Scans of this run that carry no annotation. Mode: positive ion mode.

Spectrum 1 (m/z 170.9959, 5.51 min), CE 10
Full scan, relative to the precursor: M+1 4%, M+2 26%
strong (>30%): 113.0690
medium (5-30%): 89.9392 99.0384 112.9556 113.1131

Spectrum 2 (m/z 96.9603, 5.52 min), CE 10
strong (>30%): 50.7331 52.0373 56.2542 60.7827 79.5160 82.0881

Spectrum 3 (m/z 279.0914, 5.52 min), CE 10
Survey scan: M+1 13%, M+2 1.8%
strong (>30%): 171.0363 201.0423 279.0876
medium (5-30%): 99.8852 116.9057 153.9085 172.0362

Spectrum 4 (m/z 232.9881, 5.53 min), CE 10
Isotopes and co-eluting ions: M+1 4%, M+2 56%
strong (>30%): 202.9289
medium (5-30%): 109.0035 135.0200 170.9971
weak (<5%): 60.9366 90.9911 91.9977 132.9023 150.9113 175.0551 192.9402 202.9871

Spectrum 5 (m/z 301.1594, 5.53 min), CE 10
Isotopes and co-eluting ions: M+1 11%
strong (>30%): 301.1610
medium (5-30%): 170.8685 187.0463 199.2455 247.7446 255.1530 262.8550 275.9712

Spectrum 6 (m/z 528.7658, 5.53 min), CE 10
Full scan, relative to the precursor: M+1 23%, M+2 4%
strong (>30%): 528.7684
medium (5-30%): 60.8891 100.9777 179.2228 211.8202 220.9707 304.9441 334.4161 374.9468 392.1366 406.7866

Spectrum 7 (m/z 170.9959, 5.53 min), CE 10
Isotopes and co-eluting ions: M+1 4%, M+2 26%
strong (>30%): 89.9397 112.9555 130.9651 131.9685
medium (5-30%): 68.0799 109.9165 145.8924

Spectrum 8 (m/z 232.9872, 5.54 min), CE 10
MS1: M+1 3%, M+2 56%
strong (>30%): 90.9942 109.0057 129.8889 132.9009 151.9214 163.8540 164.2085 177.8976
medium (5-30%): 67.0917 73.9372 110.0100 133.8381 135.0219 141.8873 143.8575 144.8221 150.8901 170.9988

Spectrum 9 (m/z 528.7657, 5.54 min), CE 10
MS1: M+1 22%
strong (>30%): 255.2077 528.7672
medium (5-30%): 180.0972 441.7454 457.7014
weak (<5%): 79.9523 137.9221 196.0121 255.2308 255.2732 269.7800 315.7920 379.8377 382.7838 408.9539 466.7137 500.7282

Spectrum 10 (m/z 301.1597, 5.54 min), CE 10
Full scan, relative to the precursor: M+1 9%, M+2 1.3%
strong (>30%): 55.0081 127.8640 128.8729 140.8869 155.0739 169.0452 172.8597 185.0966 193.9413 246.0534 255.1550 262.8576 301.1614

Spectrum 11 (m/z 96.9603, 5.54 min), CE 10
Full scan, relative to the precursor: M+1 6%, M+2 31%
strong (>30%): 75.8999
medium (5-30%): 56.9783 77.9398

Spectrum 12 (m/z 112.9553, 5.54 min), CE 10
strong (>30%): 54.7931 65.0874 84.3317

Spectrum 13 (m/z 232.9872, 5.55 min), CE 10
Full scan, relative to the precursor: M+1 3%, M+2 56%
strong (>30%): 53.9179 88.9617 108.9726 109.0053 116.9057 132.9022 133.9119 176.9202 189.9447 212.1738
medium (5-30%): 95.1229

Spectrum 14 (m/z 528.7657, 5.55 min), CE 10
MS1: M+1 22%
strong (>30%): 528.7642
medium (5-30%): 105.0698 190.1609 202.1221 347.1771 479.1479 519.7670 520.2526
weak (<5%): 84.0917 106.1407 352.8518 392.2357 418.1565 436.2917

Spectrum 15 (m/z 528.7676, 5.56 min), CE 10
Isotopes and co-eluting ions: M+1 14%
strong (>30%): 215.8053 488.5666 528.7665
medium (5-30%): 125.8286 183.0033 200.7845 208.0471 233.9500 240.0565 376.0627 398.8685 428.7878 462.7460 471.9162 473.7976 496.4385 497.1501 520.7910

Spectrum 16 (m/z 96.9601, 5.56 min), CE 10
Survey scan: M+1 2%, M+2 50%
strong (>30%): 56.7433 82.2339 88.4505 89.1820 90.3152

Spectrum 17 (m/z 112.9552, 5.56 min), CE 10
strong (>30%): 52.0744 56.0199 56.4323 67.5277 73.6589 76.9581 78.2006 82.4700 82.5395 99.6993 103.6284
medium (5-30%): 67.1651

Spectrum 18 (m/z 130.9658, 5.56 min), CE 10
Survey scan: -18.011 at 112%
strong (>30%): 56.4608 61.3608 76.7623 101.3122 108.6807

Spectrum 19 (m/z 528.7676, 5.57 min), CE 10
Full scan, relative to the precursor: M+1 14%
strong (>30%): 528.7654
medium (5-30%): 67.0005 312.2486 417.4954 452.9036 479.1311 500.0045 527.1511
weak (<5%): 143.0768 190.9188 253.9106 286.7733 312.1175 419.7917 469.6992 523.0164

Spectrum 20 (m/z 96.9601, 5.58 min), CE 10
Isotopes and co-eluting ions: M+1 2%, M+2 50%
strong (>30%): 88.2397
medium (5-30%): 56.5032 66.0415 87.8226 95.4059

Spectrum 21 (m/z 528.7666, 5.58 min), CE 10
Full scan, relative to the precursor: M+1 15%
strong (>30%): 107.9756 528.7678
medium (5-30%): 84.9558 122.9648 255.2095 272.9735 275.2634 282.0573 320.3367 356.0117 379.1717 449.7862 496.6549
weak (<5%): 158.1393 243.9770 295.3416 340.7408 445.2947

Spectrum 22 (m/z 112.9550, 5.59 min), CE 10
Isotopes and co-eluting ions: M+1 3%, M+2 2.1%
strong (>30%): 56.5574 87.9176 90.1426 107.3811 109.4888

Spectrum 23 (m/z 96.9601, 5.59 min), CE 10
strong (>30%): 74.8813

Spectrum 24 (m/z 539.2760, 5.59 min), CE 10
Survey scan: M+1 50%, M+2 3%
strong (>30%): 539.2781
medium (5-30%): 270.7374
weak (<5%): 95.8575 241.1817 264.0916 264.3231 450.8850 477.1663 485.8492

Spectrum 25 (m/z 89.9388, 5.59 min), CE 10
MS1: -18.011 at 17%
strong (>30%): 54.0842 61.0273 73.9853 75.0711

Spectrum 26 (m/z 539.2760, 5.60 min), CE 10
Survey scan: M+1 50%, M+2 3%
strong (>30%): 539.2693 539.2797
medium (5-30%): 125.1653 133.8234 292.2619 319.7415 320.2493 354.0106 369.1700 377.2327 380.0611 387.4340 401.1099 427.6898 441.9146 469.1997 478.8321 494.8042

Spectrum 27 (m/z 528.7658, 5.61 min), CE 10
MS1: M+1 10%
strong (>30%): 171.1000
medium (5-30%): 111.0101 213.9244 254.9111 380.6750 437.7327 528.7664
weak (<5%): 69.0023 118.9894 125.0546 171.1537 192.1832 206.1864 265.3237 329.0848 403.0409 407.7339 527.1525

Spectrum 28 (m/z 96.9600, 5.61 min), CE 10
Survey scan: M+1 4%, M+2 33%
strong (>30%): 64.0217
medium (5-30%): 51.5725 53.7060 67.5795 79.0936 81.6938

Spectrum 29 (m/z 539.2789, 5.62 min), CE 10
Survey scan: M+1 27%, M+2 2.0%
strong (>30%): 269.7820 539.2789
medium (5-30%): 269.8482 283.0454 360.8713 433.7032
weak (<5%): 128.1460 255.8331 450.7987 522.8015

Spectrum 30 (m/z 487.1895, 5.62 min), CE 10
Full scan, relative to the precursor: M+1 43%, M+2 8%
strong (>30%): 212.8265 285.8782 324.6855 405.7054 410.8998 429.9019 430.7492 432.7704 440.1162 452.8025 466.8310 487.1875
medium (5-30%): 370.7670

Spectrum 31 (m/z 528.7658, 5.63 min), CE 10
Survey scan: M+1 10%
strong (>30%): 528.7602 528.7700
medium (5-30%): 71.9793 116.8838 131.8788 142.9814 328.0014 392.2055 479.1307 513.7410

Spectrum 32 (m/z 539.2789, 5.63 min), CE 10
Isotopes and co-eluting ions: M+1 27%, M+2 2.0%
strong (>30%): 104.8740 122.1102 126.1205 167.1185 188.8374 193.1927 250.9557 283.2205 338.2168 443.1611 479.1767 504.2112 516.6280 539.2764

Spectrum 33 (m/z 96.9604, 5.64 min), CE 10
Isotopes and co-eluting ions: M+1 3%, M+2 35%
strong (>30%): 54.1446 81.5477
medium (5-30%): 58.2012 66.0229 71.8035 76.3817 83.8070 85.4374 88.4595 88.4862

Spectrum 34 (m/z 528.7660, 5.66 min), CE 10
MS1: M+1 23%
strong (>30%): 528.7630
medium (5-30%): 71.9434 86.1177 100.0557 122.0611 179.1247 266.7178 302.1709 341.2654 423.9815 433.0566 439.7589 448.0067 456.0873 500.7046 519.7573 520.2626

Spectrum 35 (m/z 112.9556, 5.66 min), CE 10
strong (>30%): 56.5687 63.2893 66.7964 75.6319 77.7543 90.3854 106.2297

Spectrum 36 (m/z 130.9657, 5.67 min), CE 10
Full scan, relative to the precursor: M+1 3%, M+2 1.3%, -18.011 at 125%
strong (>30%): 69.9279 103.0570 105.9077 106.0731 116.9688

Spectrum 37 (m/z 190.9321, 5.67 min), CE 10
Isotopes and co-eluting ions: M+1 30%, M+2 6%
strong (>30%): 84.9375 100.0619 107.0488 120.9890 124.9669 135.0413

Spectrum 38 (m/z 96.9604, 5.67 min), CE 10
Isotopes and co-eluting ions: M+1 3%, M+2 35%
strong (>30%): 57.2322 59.3068 60.8704 67.7755 74.6265 79.2064 89.1276 92.7335

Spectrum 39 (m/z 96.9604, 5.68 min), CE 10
strong (>30%): 89.3186
medium (5-30%): 56.9130 82.1068 90.1052 93.3011 93.6769

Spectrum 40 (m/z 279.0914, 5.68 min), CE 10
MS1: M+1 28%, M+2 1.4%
strong (>30%): 177.1122 201.0443 235.0788 279.0887
medium (5-30%): 75.9017 77.9912 89.8740 92.0323 173.0494 180.9898 199.9043 202.0421 203.0112 217.0653 221.8519 239.0015

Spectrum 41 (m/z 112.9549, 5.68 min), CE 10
strong (>30%): 67.4179 82.3231 87.6314 94.4367 95.2785 96.2242 99.9988 107.1845

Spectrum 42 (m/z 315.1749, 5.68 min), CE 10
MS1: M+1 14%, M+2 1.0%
strong (>30%): 315.1716 315.1791
medium (5-30%): 98.8689 119.9755 145.1214 219.0273 299.1427

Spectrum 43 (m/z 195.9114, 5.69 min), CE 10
strong (>30%): 70.9170
medium (5-30%): 67.9357 67.9826 72.9355 99.0852 107.9631 125.9241 128.9945

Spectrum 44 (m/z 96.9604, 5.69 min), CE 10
strong (>30%): 60.6288 68.3427 73.9818 83.5930 88.4019

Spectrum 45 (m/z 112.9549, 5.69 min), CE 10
strong (>30%): 66.4078 71.7228 78.4574 89.0351 92.1948 96.4129 111.2690

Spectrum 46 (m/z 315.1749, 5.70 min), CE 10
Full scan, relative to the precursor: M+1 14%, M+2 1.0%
strong (>30%): 315.1757
medium (5-30%): 112.8985
weak (<5%): 69.6286 70.7178 74.7904 129.3900 140.5114

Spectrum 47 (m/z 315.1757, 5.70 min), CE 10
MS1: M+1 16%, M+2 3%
strong (>30%): 93.0652 146.9521 315.1747
medium (5-30%): 68.9010 101.9842 153.8244 200.0918 209.8699 211.9259 227.8669 236.8577 259.1019 288.9540 305.0879
weak (<5%): 81.9557 186.8954 274.7743 277.3045

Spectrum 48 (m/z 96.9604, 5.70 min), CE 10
strong (>30%): 52.0759 62.0767 71.0158

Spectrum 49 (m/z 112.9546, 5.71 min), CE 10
strong (>30%): 107.8248
weak (<5%): 56.1876 60.1869 81.8084 100.2981 107.8667

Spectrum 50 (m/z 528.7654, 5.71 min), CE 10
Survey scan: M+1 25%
strong (>30%): 206.9313
medium (5-30%): 206.9564 206.9942 207.0854 250.9868 317.6745 369.3841 399.7350 473.2303 528.7609 528.7721
weak (<5%): 67.9573 97.1219 148.8643 232.9355 294.7460 407.2705

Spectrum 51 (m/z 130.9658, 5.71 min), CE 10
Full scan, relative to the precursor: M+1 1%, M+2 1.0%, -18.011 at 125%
strong (>30%): 86.2920 123.5514
weak (<5%): 65.8221 76.1269 83.6001 86.3306 123.5964

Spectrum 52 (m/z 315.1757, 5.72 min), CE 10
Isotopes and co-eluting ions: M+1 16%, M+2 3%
strong (>30%): 315.1769
medium (5-30%): 153.9499
weak (<5%): 84.9613 121.0936 130.1602 146.9427 237.1214 257.8871 274.9851 276.8765

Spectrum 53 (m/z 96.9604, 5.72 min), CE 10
strong (>30%): 52.0438 57.7226 63.1801 76.8996 89.0874

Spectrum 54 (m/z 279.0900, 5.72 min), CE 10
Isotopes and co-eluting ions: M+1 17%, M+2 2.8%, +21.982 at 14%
strong (>30%): 279.0864
medium (5-30%): 124.9397 149.9055 150.9149 154.0749 167.9161 171.0342 173.0475 174.0564 176.1432 179.2271 180.1352 195.9099 200.8532 201.0475 274.7657

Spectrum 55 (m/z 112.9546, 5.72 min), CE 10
strong (>30%): 51.2387 53.6361 61.6161 68.3389 78.0811 96.1359

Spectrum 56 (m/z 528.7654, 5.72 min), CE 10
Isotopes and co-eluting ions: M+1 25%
strong (>30%): 528.7726
medium (5-30%): 92.9043 265.9902 313.9926 356.2036 379.7760 392.6523 396.3219 417.7297 425.7238 488.8479 513.7268 520.2661

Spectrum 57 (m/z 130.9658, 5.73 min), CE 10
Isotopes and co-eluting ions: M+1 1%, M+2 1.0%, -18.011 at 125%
strong (>30%): 70.4659 74.6452 79.4980 82.0537 92.2588 107.3091 116.0136 125.3706

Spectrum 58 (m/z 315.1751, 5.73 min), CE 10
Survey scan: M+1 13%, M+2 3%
strong (>30%): 193.8316 232.1554 315.1776
medium (5-30%): 155.0898 194.9123 232.7485
weak (<5%): 66.0521 79.0855 86.9041 108.1233 188.0728 193.8887 232.1769 232.2178 299.2494

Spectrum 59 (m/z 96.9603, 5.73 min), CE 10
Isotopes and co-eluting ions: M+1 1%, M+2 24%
strong (>30%): 95.3021
medium (5-30%): 87.9217
weak (<5%): 95.3289 95.3425

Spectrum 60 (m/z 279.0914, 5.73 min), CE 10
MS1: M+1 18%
strong (>30%): 201.0434 244.2239 279.0891
medium (5-30%): 89.1125 152.9048 177.8632 191.9306 198.8991 200.8340 201.0518

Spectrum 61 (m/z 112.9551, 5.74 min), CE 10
strong (>30%): 51.0652 69.7782 101.8875

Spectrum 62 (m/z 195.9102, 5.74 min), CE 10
strong (>30%): 112.5421
medium (5-30%): 64.1840 64.8587 90.3553 115.7547 122.2603 154.9637 159.5043 180.0398

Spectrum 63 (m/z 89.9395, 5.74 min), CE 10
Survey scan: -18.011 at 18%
strong (>30%): 50.7219 50.9103
medium (5-30%): 52.3285 57.6200 60.4078 64.5862 74.7120 81.8717 84.0693

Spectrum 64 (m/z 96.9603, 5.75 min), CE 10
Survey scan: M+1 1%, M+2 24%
strong (>30%): 55.8937 69.0695 81.3741

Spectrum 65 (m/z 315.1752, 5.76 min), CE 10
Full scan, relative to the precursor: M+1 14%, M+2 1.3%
strong (>30%): 315.1741
medium (5-30%): 109.8968 118.0295 172.8328 212.8659 255.3167 311.6737
weak (<5%): 89.9766 141.9940 160.7986 218.8446 234.2889 241.8685 312.8242 313.3694

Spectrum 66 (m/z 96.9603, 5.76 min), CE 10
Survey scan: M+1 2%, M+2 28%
strong (>30%): 55.1950 59.4196 63.8998 70.2352 80.5227 85.2618

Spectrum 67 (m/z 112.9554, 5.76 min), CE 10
strong (>30%): 56.3833 59.2381 61.4498 61.6326 62.9735 69.5592 83.2618 84.1274 84.3721 85.8784 86.2762 92.6391 93.5786 97.5161 109.6942

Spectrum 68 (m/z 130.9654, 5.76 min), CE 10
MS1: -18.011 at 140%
strong (>30%): 54.9698 64.4885 69.2379 69.3588 76.0411 115.9606

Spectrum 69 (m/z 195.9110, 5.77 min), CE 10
strong (>30%): 147.8953
weak (<5%): 83.1082 147.9456 174.0374

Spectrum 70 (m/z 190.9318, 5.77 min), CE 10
strong (>30%): 107.0842 108.0048 113.9632 127.9145 128.8272

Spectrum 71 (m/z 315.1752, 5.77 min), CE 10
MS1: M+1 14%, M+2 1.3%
strong (>30%): 315.1731
medium (5-30%): 115.9347 240.8771 255.1727 274.8800 297.2142
weak (<5%): 72.8993 112.8752 114.1366 224.9834 248.9067 307.0582

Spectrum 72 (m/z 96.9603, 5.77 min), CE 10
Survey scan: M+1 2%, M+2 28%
strong (>30%): 78.0932 83.8306

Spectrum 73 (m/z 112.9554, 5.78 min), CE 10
strong (>30%): 67.2472 69.6507 71.5657 73.0026 77.5521 89.3073 91.4482 97.0892 99.2963

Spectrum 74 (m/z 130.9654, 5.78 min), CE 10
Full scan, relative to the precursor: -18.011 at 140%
strong (>30%): 128.9032
weak (<5%): 73.0813 75.0196 91.9576 128.9490

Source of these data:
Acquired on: Waters SYNAPT G2-S
